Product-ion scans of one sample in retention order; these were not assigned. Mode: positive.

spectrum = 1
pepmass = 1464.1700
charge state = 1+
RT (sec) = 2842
mass,Int.
718.625,589
719.653,41
720.636,370
732.633,95
734.789,42
744.630,236
745.641,60
746.645,1000
758.737,53
760.649,133
901.705,95
927.763,22
929.744,41
1405.254,75
//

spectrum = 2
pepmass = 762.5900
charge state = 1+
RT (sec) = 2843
mass,Int.
125.000,21
184.073,1000
185.077,231
186.077,103
//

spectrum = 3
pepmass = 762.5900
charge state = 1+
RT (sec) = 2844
mass,Int.
184.044,1000
185.044,297
186.009,112
378.333,40
385.343,21
577.561,116
//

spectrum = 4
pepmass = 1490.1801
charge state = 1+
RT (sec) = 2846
mass,Int.
718.626,55
720.710,76
744.643,650
745.598,38
746.661,1000
758.640,98
760.670,89
770.694,72
772.662,144
786.785,23
927.774,75
929.671,47
1431.242,61
//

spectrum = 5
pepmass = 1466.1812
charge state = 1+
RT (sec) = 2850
mass,Int.
718.716,32
719.710,63
720.654,931
721.775,65
734.669,164
746.686,1000
747.748,65
748.726,57
760.688,150
903.783,108
929.728,83
1407.205,74
//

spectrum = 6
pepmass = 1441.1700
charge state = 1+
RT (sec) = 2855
mass,Int.
720.669,902
721.680,1000
722.851,41
734.666,153
735.638,178
903.800,60
904.841,85
1382.247,53
//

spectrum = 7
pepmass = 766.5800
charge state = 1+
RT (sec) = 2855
mass,Int.
183.998,301
526.443,32
625.560,1000
626.250,34
707.546,292
723.620,62
//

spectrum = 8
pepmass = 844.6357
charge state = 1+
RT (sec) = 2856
mass,Int.
182.143,1000
182.962,42
184.088,41
308.218,30
506.382,32
659.698,361
703.639,29
784.695,139
785.628,210
786.643,43
825.992,25
827.613,35
//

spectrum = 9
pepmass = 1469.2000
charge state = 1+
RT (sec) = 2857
mass,Int.
720.638,341
721.619,848
722.649,901
723.621,289
734.669,64
735.689,99
736.693,114
737.683,64
746.649,371
747.651,853
748.664,1000
749.645,451
760.637,46
761.734,155
762.706,175
763.803,51
832.852,32
833.720,29
904.734,64
905.776,78
906.742,58
930.699,58
931.711,61
932.732,64
1410.154,158
//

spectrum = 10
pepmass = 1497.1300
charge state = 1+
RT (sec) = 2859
mass,Int.
480.511,38
703.774,121
720.680,62
721.668,132
722.614,444
723.854,43
734.546,59
735.747,163
737.808,130
746.040,40
746.780,73
747.717,693
748.661,704
749.618,1000
750.709,708
751.738,127
761.049,46
761.726,143
762.704,330
763.705,105
764.692,90
765.371,39
773.613,72
774.681,153
775.568,208
776.656,238
777.706,69
788.896,63
791.814,113
886.687,37
915.818,48
932.202,89
932.847,45
933.958,49
960.042,56
1438.240,228
//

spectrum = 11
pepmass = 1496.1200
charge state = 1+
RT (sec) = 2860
mass,Int.
710.133,22
720.829,189
721.766,53
722.701,123
723.997,57
724.816,37
735.644,123
736.771,101
746.773,329
747.719,865
748.715,1000
749.770,949
750.768,66
751.624,26
760.715,66
761.785,190
762.755,143
763.779,166
773.753,94
774.794,227
775.808,170
776.702,98
789.811,37
835.875,23
852.976,43
873.974,32
907.006,53
930.838,119
931.760,59
932.769,21
1437.358,136
//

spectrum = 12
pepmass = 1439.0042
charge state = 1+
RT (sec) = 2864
mass,Int.
692.718,75
693.764,39
718.621,468
719.695,556
720.654,891
721.641,1000
732.618,48
733.668,106
734.688,125
735.656,91
746.843,103
747.750,93
901.803,32
902.765,92
903.873,50
904.848,24
1380.327,132
//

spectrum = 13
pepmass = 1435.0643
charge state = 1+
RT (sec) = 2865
mass,Int.
480.432,26
690.667,157
692.685,44
716.656,186
717.559,31
718.717,1000
720.667,196
730.959,45
732.648,82
744.699,33
746.637,343
747.714,39
803.817,29
883.805,22
902.008,35
903.805,34
1377.280,37
//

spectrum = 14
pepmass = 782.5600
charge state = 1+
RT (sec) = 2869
mass,Int.
184.003,841
599.528,202
627.567,398
640.620,24
641.599,381
722.811,40
723.523,1000
//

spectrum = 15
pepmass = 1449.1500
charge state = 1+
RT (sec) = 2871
mass,Int.
703.664,343
705.801,74
717.587,48
719.638,43
720.587,25
731.821,22
732.720,61
744.697,53
746.650,1000
760.709,88
886.841,75
887.886,21
929.825,679
1390.292,23
//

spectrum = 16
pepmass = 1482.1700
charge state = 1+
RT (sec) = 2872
mass,Int.
720.649,656
721.665,1000
722.655,594
734.668,163
735.661,267
736.737,135
746.702,157
747.712,279
748.677,235
749.752,30
760.695,355
761.664,704
762.674,473
763.888,22
774.725,84
775.682,127
776.828,60
806.861,30
846.836,21
904.849,26
905.691,24
918.845,21
943.832,50
944.844,97
945.716,117
1423.249,128
//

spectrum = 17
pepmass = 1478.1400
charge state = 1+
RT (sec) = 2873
mass,Int.
706.699,30
718.628,506
719.671,22
720.680,359
732.640,665
733.687,37
734.645,119
744.767,119
745.816,29
746.668,1000
747.484,54
748.693,24
758.669,250
760.669,609
761.685,29
772.721,100
774.776,70
901.829,33
915.821,78
929.755,38
941.808,40
943.807,59
1419.206,110
//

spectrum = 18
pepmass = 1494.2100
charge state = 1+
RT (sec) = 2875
mass,Int.
720.582,65
721.684,80
722.736,38
734.646,46
746.666,580
747.681,1000
748.687,626
760.684,122
761.800,149
762.792,66
772.779,46
773.714,76
774.801,128
929.726,40
930.864,50
931.854,49
1435.255,81
//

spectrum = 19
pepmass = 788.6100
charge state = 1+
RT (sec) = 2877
mass,Int.
184.017,1000
185.000,184
186.003,48
603.596,345
//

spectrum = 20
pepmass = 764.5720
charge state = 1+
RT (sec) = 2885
mass,Int.
102.128,1000
184.073,649
185.077,190
186.077,161
187.081,31
378.277,32
387.288,86
//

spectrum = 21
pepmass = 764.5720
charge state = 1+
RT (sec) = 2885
mass,Int.
184.037,807
185.042,300
186.031,197
187.054,37
359.394,41
361.279,24
373.395,21
376.327,22
378.309,1000
379.325,20
387.330,431
392.402,64
404.344,95
406.413,153
577.643,23
579.668,106
609.592,32
623.588,738
663.601,85
705.744,30
721.621,27
746.633,168
//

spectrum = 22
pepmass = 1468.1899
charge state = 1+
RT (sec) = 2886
mass,Int.
720.676,578
721.672,920
722.675,601
734.659,97
735.714,145
736.713,77
746.679,523
747.682,1000
748.674,648
749.406,42
760.735,89
761.696,145
762.675,102
903.807,28
904.717,64
905.763,45
929.814,35
930.782,99
931.887,78
1409.331,132
//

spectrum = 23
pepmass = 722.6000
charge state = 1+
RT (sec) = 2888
mass,Int.
184.073,1000
185.077,250
186.078,106
//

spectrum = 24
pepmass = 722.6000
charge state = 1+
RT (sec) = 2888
mass,Int.
184.035,1000
185.027,332
186.010,145
364.319,35
663.513,172
//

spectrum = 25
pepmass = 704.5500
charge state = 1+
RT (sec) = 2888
mass,Int.
95.086,56
97.101,33
109.101,31
121.101,41
125.000,33
135.117,33
149.132,21
184.073,1000
185.077,95
266.285,66
267.287,70
268.291,28
339.289,141
340.293,254
341.295,147
364.262,28
365.264,50
366.267,25
//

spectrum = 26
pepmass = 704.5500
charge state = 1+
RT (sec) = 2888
mass,Int.
184.036,150
339.306,154
340.301,275
341.314,180
364.277,645
365.281,1000
366.277,596
390.287,33
391.296,54
392.282,40
563.602,86
686.602,323
//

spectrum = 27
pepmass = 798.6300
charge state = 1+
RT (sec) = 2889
mass,Int.
184.020,1000
185.011,185
185.988,49
657.575,79
664.504,87
675.609,27
739.615,36
755.554,257
//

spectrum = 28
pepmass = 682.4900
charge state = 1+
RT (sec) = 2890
mass,Int.
256.264,53
264.238,768
266.258,48
279.215,39
280.316,48
283.147,70
297.358,31
311.321,37
355.843,25
397.190,31
405.458,24
441.386,114
442.354,220
490.524,31
497.417,33
502.590,1000
504.536,89
520.543,214
536.610,86
544.577,57
547.431,31
549.442,52
558.626,48
562.637,559
563.643,42
570.629,32
577.705,32
584.646,579
585.565,35
625.868,32
626.671,99
647.515,29
662.547,62
664.624,315
665.630,520
673.607,47
//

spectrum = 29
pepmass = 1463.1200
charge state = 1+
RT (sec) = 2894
mass,Int.
419.429,43
471.688,30
478.347,151
531.761,52
691.717,75
693.932,46
703.578,386
716.726,276
717.515,126
718.717,621
719.651,973
720.669,151
721.562,89
732.748,140
733.930,111
742.635,297
744.732,1000
745.692,748
746.710,464
747.766,152
757.695,40
758.814,202
759.765,60
760.770,237
788.816,106
899.769,86
901.701,41
902.865,59
903.903,33
927.863,70
928.889,55
930.738,68
943.808,341
955.127,39
1404.364,196
//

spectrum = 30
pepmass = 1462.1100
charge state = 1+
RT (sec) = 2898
mass,Int.
690.794,25
692.641,52
716.826,171
718.717,829
720.713,200
730.556,49
732.652,134
742.775,107
744.640,1000
746.839,354
747.642,36
756.958,30
758.777,111
760.556,72
770.764,70
771.919,21
772.810,89
868.747,31
927.901,105
1403.224,42
//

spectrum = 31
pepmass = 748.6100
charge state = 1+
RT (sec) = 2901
mass,Int.
184.051,1000
185.036,268
186.041,100
364.273,63
385.286,29
//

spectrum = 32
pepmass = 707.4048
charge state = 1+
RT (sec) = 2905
mass,Int.
184.049,1000
185.038,126
322.028,102
333.383,88
351.355,324
566.685,22
583.552,27
587.624,30
609.600,43
689.682,31
690.432,183
//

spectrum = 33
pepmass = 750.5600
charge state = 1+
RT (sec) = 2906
mass,Int.
184.013,213
185.019,80
186.025,58
359.276,120
361.311,168
364.256,1000
365.205,59
386.354,22
387.304,492
390.298,543
392.307,368
412.293,31
609.551,208
707.564,374
732.597,313
//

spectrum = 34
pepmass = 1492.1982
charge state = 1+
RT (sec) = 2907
mass,Int.
720.685,77
732.743,34
746.660,1000
747.651,45
748.684,29
760.687,193
772.687,113
786.779,24
929.732,70
1433.347,51
//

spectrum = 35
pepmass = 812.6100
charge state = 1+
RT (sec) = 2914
mass,Int.
184.043,1000
185.007,50
524.456,22
627.602,779
628.561,35
752.612,106
753.594,67
//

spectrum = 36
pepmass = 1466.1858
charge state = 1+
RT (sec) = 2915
mass,Int.
706.723,24
718.763,28
719.711,46
720.682,896
721.665,60
722.715,23
734.766,124
745.686,30
746.694,1000
747.727,91
748.752,39
760.712,212
903.763,85
929.750,83
1407.292,77
//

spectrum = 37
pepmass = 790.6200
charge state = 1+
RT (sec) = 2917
mass,Int.
184.025,1000
185.000,231
186.013,60
406.319,31
605.610,162
649.575,164
731.558,32
747.568,32
//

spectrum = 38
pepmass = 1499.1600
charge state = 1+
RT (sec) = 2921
mass,Int.
627.526,63
716.568,180
737.544,89
746.624,75
748.665,44
751.971,95
754.720,94
762.846,85
775.666,100
781.760,256
790.552,80
793.638,62
794.759,75
795.799,439
796.636,1000
797.650,149
811.502,57
894.747,79
913.557,39
943.497,72
979.870,390
1351.800,64
//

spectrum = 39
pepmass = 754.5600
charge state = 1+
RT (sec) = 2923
mass,Int.
361.293,169
362.290,280
363.290,183
364.267,24
365.297,35
390.330,33
392.327,637
393.318,1000
394.321,578
613.622,367
695.541,34
736.647,306
//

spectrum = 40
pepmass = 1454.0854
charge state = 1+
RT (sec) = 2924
mass,Int.
538.686,27
603.606,30
718.809,39
720.611,1000
721.641,109
722.720,91
733.695,102
734.655,878
735.557,88
736.584,101
746.662,100
747.679,187
748.718,285
762.252,71
820.029,38
850.723,38
858.760,34
873.893,20
904.855,23
917.425,137
1395.354,107
//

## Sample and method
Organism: Homo sapiens
Mass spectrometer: LTQ Orbitrap Velos
Preparation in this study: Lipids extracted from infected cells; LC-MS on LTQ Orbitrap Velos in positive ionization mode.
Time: 72 h post-infection
Material: cells
Strain: 2B4
Method: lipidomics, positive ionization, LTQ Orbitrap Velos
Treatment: icSARS-CoV infection
Dose: MOI 5
Title: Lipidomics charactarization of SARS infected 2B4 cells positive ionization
